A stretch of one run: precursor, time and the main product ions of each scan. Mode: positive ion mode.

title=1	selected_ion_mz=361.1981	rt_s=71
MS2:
86.0971 / 19
114.0561 / 6
128.1069 / 4
134.0892 / 4
164.1054 / 4
166.1242 / 5
182.1158 / 13
200.1277 / 100
201.1301 / 11
212.0876 / 5
218.1384 / 14
247.1315 / 4
251.1017 / 4
307.1646 / 6
309.1866 / 4
325.1802 / 5

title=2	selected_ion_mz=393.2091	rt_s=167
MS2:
102.0537 / 3
110.0683 / 3
116.0692 / 2
120.0796 / 15
130.0552 / 2
136.0774 / 3
146.0586 / 2
159.0921 / 2
166.0839 / 5
201.1218 / 4
216.0884 / 3
226.0776 / 2
240.0914 / 3
246.1028 / 2
277.1190 / 5
278.1200 / 2
393.2091 / 100

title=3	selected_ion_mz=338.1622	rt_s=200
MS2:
123.0420 / 39
136.0742 / 100
180.1033 / 37

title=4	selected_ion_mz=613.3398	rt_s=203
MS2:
80.9477 / 5
84.0822 / 4
86.0963 / 11
102.0557 / 5
104.0526 / 6
120.0801 / 6
127.0367 / 4
130.0857 / 6
136.0746 / 5
159.0902 / 5
209.0946 / 5
228.1353 / 6
229.1543 / 7
254.1006 / 5
386.1089 / 5
412.2448 / 4
485.2180 / 5
561.2448 / 5
592.3828 / 8
593.3915 / 5
610.2833 / 5
613.3434 / 100

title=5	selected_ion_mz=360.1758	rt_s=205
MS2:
86.0947 / 56
128.0700 / 22
151.0790 / 21
180.1007 / 29
188.0654 / 22
240.1075 / 26
303.1382 / 22
314.1378 / 23
360.1754 / 100

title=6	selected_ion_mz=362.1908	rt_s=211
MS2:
89.0600 / 7
146.0939 / 7
166.0857 / 12
175.1231 / 5
180.1010 / 10
192.0987 / 4
193.1045 / 5
206.1168 / 100
207.1216 / 10
208.1234 / 4
217.1339 / 12
218.1180 / 22
235.1433 / 20
245.1033 / 4
342.1580 / 5
362.1921 / 17

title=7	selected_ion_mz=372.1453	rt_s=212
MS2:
170.0610 / 2
178.0876 / 7
183.0909 / 3
184.0959 / 2
200.0695 / 3
229.0976 / 4
254.0922 / 2
298.1092 / 4
299.1141 / 2
311.1148 / 2
312.1249 / 37
313.1277 / 13
325.1317 / 7
326.1395 / 82
327.1440 / 18
328.1451 / 4
343.1178 / 12
344.1234 / 3
345.1333 / 2
356.1184 / 6
357.1172 / 2
372.1455 / 100

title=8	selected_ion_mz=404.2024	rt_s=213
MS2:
86.0965 / 3
87.0434 / 3
89.0597 / 3
99.0443 / 3
111.0446 / 3
124.0767 / 3
166.0850 / 5
180.1007 / 6
206.1175 / 8
261.1317 / 3
279.1320 / 5
287.1478 / 3
303.1487 / 4
305.1545 / 6
331.1817 / 4
347.1660 / 4
349.1835 / 6
375.1992 / 5
391.1914 / 8
393.2084 / 7
402.2016 / 3
404.2005 / 100

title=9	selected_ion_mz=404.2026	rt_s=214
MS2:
110.0732 / 17
120.0819 / 21
129.1028 / 13
130.0823 / 14
144.0806 / 14
149.0620 / 13
155.0722 / 18
159.0747 / 16
166.0874 / 14
180.1019 / 30
196.0982 / 13
206.1170 / 45
216.1179 / 22
219.1158 / 17
261.1237 / 13
279.1338 / 24
297.1379 / 13
303.1406 / 16
325.1709 / 13
393.2119 / 26
401.6888 / 14
404.2002 / 100

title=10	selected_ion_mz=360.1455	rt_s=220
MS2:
156.0764 / 6
200.0739 / 7
204.0631 / 14
205.0652 / 5
206.0544 / 6
217.0970 / 18
220.1330 / 7
316.1517 / 10
344.1156 / 5
360.1435 / 100

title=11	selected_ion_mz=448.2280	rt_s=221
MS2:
84.0851 / 3
89.0602 / 3
99.0436 / 3
120.0813 / 6
124.0739 / 5
133.0861 / 4
146.0970 / 3
159.0906 / 4
180.1057 / 5
188.0691 / 4
260.1150 / 3
297.1355 / 3
304.1400 / 3
331.1646 / 4
344.1580 / 4
393.2081 / 4
435.2246 / 3
437.2329 / 3
445.2206 / 5
445.7345 / 4
446.1447 / 4
448.2278 / 100

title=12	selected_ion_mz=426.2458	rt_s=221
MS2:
89.0593 / 67
124.0753 / 39
131.0512 / 29
133.0877 / 100
144.0768 / 69
180.1033 / 40
202.0890 / 28
258.1095 / 29
270.0797 / 36
288.1389 / 36
303.1386 / 46
304.0821 / 35
304.1150 / 47
305.1072 / 49
317.0953 / 35
319.1103 / 41
403.2089 / 46

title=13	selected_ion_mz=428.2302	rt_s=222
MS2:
84.0807 / 5
89.0582 / 5
116.0690 / 5
120.0781 / 5
145.0779 / 5
146.0586 / 5
161.0728 / 6
166.0887 / 6
168.0675 / 5
180.1025 / 5
233.0933 / 5
264.1750 / 5
303.1096 / 5
304.1161 / 9
308.0945 / 8
317.0998 / 5
331.1810 / 5
383.1663 / 5
425.2240 / 5
426.2145 / 7
428.2301 / 100

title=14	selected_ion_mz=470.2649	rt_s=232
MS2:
126.0900 / 5
152.0706 / 3
156.0755 / 3
166.0865 / 20
178.0850 / 2
180.1016 / 6
285.1580 / 9
286.1635 / 2
303.1673 / 2
343.1638 / 3
344.1729 / 21
345.1804 / 100
346.1833 / 22
347.1881 / 4
468.3042 / 2
470.2638 / 38

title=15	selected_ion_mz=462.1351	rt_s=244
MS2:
98.0970 / 6
146.0602 / 2
166.0856 / 2
174.0552 / 4
206.0788 / 2
301.0867 / 100
302.0884 / 13
303.0839 / 56
304.0864 / 5
305.0794 / 6
365.1502 / 4
381.1452 / 3
462.1352 / 5

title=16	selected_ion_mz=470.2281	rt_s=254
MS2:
111.9848 / 3
180.1012 / 4
300.1375 / 3
314.1418 / 3
317.1512 / 3
327.1321 / 3
342.1345 / 37
343.1368 / 9
345.1438 / 100
346.1474 / 26
347.1041 / 4
347.1436 / 5
360.1461 / 7
361.1474 / 3
427.1332 / 28
428.1344 / 8
429.1509 / 2
453.1075 / 2

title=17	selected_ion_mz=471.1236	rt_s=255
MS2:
111.9845 / 11
166.0854 / 5
180.1023 / 8
267.1129 / 4
314.1403 / 19
315.1465 / 6
342.1343 / 100
343.1368 / 18
343.1706 / 8
344.1427 / 5
344.1737 / 5
345.1451 / 65
346.1468 / 13
347.1455 / 9
359.1154 / 6
360.1452 / 21
361.1459 / 7
427.1342 / 56
428.1363 / 15
429.1381 / 5
453.1150 / 7
471.1198 / 22

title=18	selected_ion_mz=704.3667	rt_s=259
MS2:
110.0707 / 5
166.0896 / 5
180.0998 / 13
277.1284 / 5
303.1679 / 7
343.1612 / 6
366.1578 / 5
416.2210 / 5
437.1680 / 20
454.1957 / 43
455.2046 / 30
466.2007 / 6
507.2622 / 42
508.2627 / 8
537.2727 / 7
578.2764 / 11
579.2820 / 6
580.2900 / 42
581.2825 / 16
644.0090 / 10
702.3493 / 34
704.3668 / 100

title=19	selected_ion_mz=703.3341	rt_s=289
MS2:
290.1014 / 10
292.1187 / 8
343.1642 / 13
344.1722 / 17
381.1442 / 9
382.1495 / 5
411.1577 / 5
437.1672 / 4
453.1660 / 37
454.1723 / 34
455.1807 / 50
456.1876 / 22
468.2451 / 6
469.2520 / 6
578.2483 / 100
579.2511 / 39
580.2638 / 46
581.2679 / 17
582.2735 / 4
593.3327 / 26
594.3351 / 8
703.3337 / 39

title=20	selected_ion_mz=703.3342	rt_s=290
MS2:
290.1007 / 13
292.1179 / 13
343.1639 / 15
344.1725 / 20
381.1432 / 9
411.1596 / 7
413.1702 / 6
415.1866 / 9
453.1664 / 44
454.1734 / 41
455.1808 / 51
456.1888 / 20
457.1949 / 5
468.2560 / 6
469.2564 / 7
578.2487 / 100
579.2542 / 39
580.2639 / 43
581.2693 / 12
593.3364 / 22
594.3276 / 5
703.3332 / 52

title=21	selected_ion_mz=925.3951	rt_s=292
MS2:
116.0694 / 18
130.0843 / 6
136.0726 / 9
143.1166 / 7
144.0614 / 5
173.1317 / 6
187.1453 / 11
189.0907 / 6
192.1002 / 6
215.1386 / 17
229.1541 / 15
237.1237 / 47
238.1270 / 5
254.1500 / 6
325.1857 / 6
355.2641 / 6
922.0124 / 100
923.0108 / 31
923.5018 / 6

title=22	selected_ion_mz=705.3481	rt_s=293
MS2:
290.0991 / 8
292.1167 / 8
343.1615 / 9
344.1696 / 7
382.1500 / 5
415.1853 / 5
437.1683 / 5
439.1909 / 5
453.1649 / 10
454.1693 / 10
455.1797 / 53
456.1873 / 35
457.1917 / 10
578.2497 / 21
579.2562 / 6
580.2638 / 100
581.2679 / 43
582.2739 / 14
591.3176 / 5
593.3326 / 5
703.3344 / 7
705.3481 / 52

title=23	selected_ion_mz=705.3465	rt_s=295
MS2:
290.1011 / 18
291.1075 / 5
292.1168 / 16
293.1205 / 3
343.1619 / 3
382.1487 / 3
383.1615 / 3
411.1921 / 4
415.1874 / 7
455.1817 / 40
456.1852 / 31
457.1888 / 7
470.2622 / 3
508.2423 / 5
521.2453 / 3
562.2602 / 4
578.2489 / 5
579.2532 / 3
580.2634 / 100
581.2677 / 40
582.2704 / 9
705.3475 / 40

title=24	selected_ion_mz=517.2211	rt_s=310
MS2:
142.9383 / 100
144.9337 / 11
287.1310 / 3
397.2696 / 11
419.2541 / 3
515.2946 / 4
517.2200 / 3

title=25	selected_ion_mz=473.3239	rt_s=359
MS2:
471.3116 / 20
473.3249 / 100

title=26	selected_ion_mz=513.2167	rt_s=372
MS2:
101.0607 / 5
136.0429 / 7
250.1058 / 9
276.1183 / 5
278.1368 / 25
292.1489 / 13
304.1120 / 12
320.1488 / 6
337.1366 / 6
358.1654 / 6
360.1699 / 5
376.2169 / 7
378.1861 / 100
379.1874 / 32
386.1429 / 6
404.1647 / 91
405.1679 / 33
422.1694 / 8
511.2920 / 5
513.2188 / 14

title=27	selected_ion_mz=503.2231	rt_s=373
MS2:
166.0854 / 5
264.1088 / 5
328.1304 / 4
339.1378 / 5
364.1703 / 9
367.1604 / 16
382.1839 / 100
383.1864 / 35
384.1812 / 8
400.1892 / 4
410.1803 / 10
485.2092 / 19
486.2152 / 11
487.1980 / 5
501.3490 / 19

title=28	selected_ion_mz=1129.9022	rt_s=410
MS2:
149.1321 / 3
163.1475 / 2
169.1219 / 3
177.1631 / 3
195.1380 / 3
209.1531 / 3
223.1693 / 3
245.2263 / 2
249.1846 / 3
263.2005 / 3
323.2734 / 5
341.2839 / 14
342.2869 / 4
359.2943 / 100
360.2976 / 26
361.3009 / 3

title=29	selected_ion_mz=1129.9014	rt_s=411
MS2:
135.1174 / 3
149.1315 / 4
169.1240 / 2
177.1631 / 3
191.1805 / 3
195.1381 / 4
205.1617 / 2
205.1943 / 2
209.1507 / 3
223.1698 / 3
237.1859 / 3
245.2269 / 2
249.1856 / 4
263.1991 / 2
277.2165 / 3
323.2732 / 5
324.2796 / 3
341.2837 / 15
342.2856 / 3
359.2944 / 100
360.2977 / 23
699.5734 / 3

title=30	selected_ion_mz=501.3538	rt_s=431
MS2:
337.2414 / 2
501.3534 / 100

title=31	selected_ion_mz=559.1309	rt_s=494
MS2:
207.0325 / 2
208.0335 / 2
209.0263 / 1
224.0675 / 2
225.0458 / 3
266.9990 / 1
281.0522 / 2
282.0487 / 1
283.0517 / 2
286.0101 / 1
299.0616 / 2
301.0564 / 2
355.0686 / 2
357.0675 / 4
559.1307 / 100

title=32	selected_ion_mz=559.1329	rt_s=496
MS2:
357.0649 / 8
559.1305 / 100

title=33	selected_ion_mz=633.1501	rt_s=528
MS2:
207.0326 / 1
223.0639 / 4
224.0636 / 2
225.0412 / 2
227.0367 / 1
266.9970 / 1
268.9966 / 1
287.0109 / 1
299.0677 / 1
300.0639 / 1
329.2409 / 5
333.1173 / 4
341.0198 / 1
343.0110 / 1
345.1125 / 1
355.0727 / 2
356.0671 / 3
357.0664 / 5
361.0287 / 1
630.4772 / 2
631.4915 / 2
633.1491 / 100

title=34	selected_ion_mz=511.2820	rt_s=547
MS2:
142.9385 / 100
184.8885 / 12
283.2614 / 12

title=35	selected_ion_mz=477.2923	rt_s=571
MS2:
91.0543 / 4
147.1171 / 10
177.0136 / 3
184.8914 / 5
251.0466 / 5
253.0417 / 100
254.0466 / 12
271.0548 / 6
307.1081 / 4
309.1049 / 65
310.1069 / 14
327.1130 / 5
346.7902 / 3
365.1666 / 43
366.1725 / 8
383.1822 / 4
416.3233 / 3
461.2646 / 9

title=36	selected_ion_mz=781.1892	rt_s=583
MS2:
184.8907 / 1
224.0676 / 1
225.0433 / 1
282.0463 / 2
285.0023 / 1
299.0641 / 2
300.0593 / 1
301.0592 / 1
341.0207 / 2
342.7725 / 2
343.0161 / 3
355.0683 / 5
356.0681 / 4
357.0722 / 7
359.0340 / 1
361.0273 / 2
371.1027 / 1
373.0967 / 2
429.0915 / 1
429.3288 / 1
432.0925 / 1
781.1874 / 100

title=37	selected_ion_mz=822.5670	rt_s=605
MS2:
471.3396 / 4
822.5637 / 100

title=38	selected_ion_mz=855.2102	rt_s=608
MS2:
149.0444 / 2
223.0647 / 4
225.0438 / 3
266.9999 / 2
281.0499 / 3
285.0114 / 4
299.0651 / 2
300.0677 / 2
341.0202 / 2
355.0699 / 10
356.0719 / 9
357.0662 / 9
358.0663 / 3
359.0315 / 4
360.0268 / 2
371.0988 / 4
372.0951 / 3
373.0981 / 4
429.0858 / 3
430.0884 / 2
431.0827 / 2
855.2064 / 100

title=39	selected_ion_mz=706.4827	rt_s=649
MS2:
80.9466 / 4
158.9624 / 7
206.8932 / 7
216.9262 / 11
217.9282 / 5
226.9497 / 14
706.4842 / 100

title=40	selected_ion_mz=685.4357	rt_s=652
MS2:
685.4354 / 100

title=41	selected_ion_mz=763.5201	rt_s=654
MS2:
101.0699 / 100
102.0732 / 7
158.9634 / 10
200.9479 / 4
216.9234 / 12
226.9507 / 20
352.8994 / 6
706.1420 / 4
706.4849 / 4

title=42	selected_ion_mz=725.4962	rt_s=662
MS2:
90.9766 / 8
158.9637 / 15
216.9204 / 21
218.9194 / 20
226.9519 / 40
685.4350 / 87
686.4380 / 46
687.4438 / 6
723.1343 / 8
725.4943 / 100

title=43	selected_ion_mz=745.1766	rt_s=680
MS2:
158.9640 / 4
226.9514 / 9
559.5127 / 8
745.1778 / 100

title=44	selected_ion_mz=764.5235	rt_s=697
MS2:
216.9232 / 5
226.9495 / 25
354.8981 / 4
764.5225 / 100

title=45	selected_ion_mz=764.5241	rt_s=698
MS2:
101.0705 / 4
158.9633 / 7
226.9518 / 16
409.2616 / 5
764.5290 / 100

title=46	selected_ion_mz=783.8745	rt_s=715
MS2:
216.9222 / 15
226.9501 / 13
782.1988 / 6
783.8734 / 100

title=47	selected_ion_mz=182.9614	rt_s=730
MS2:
67.9347 / 5
85.9447 / 8
96.9372 / 100
98.9606 / 13
114.9497 / 19
115.9633 / 6
116.9712 / 48
117.9766 / 5
126.9674 / 30
128.9455 / 6
130.9438 / 5
132.9595 / 7
137.9644 / 14
140.9503 / 10

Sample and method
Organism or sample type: Homo sapiens
Instrument: maXis
Preparation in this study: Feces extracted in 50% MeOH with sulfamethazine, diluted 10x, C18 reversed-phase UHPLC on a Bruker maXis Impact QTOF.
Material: feces
Method: C18 RP-UHPLC, Bruker maXis Impact
Treatment: no buffer
Clinical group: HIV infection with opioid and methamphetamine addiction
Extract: 50% methanol
Data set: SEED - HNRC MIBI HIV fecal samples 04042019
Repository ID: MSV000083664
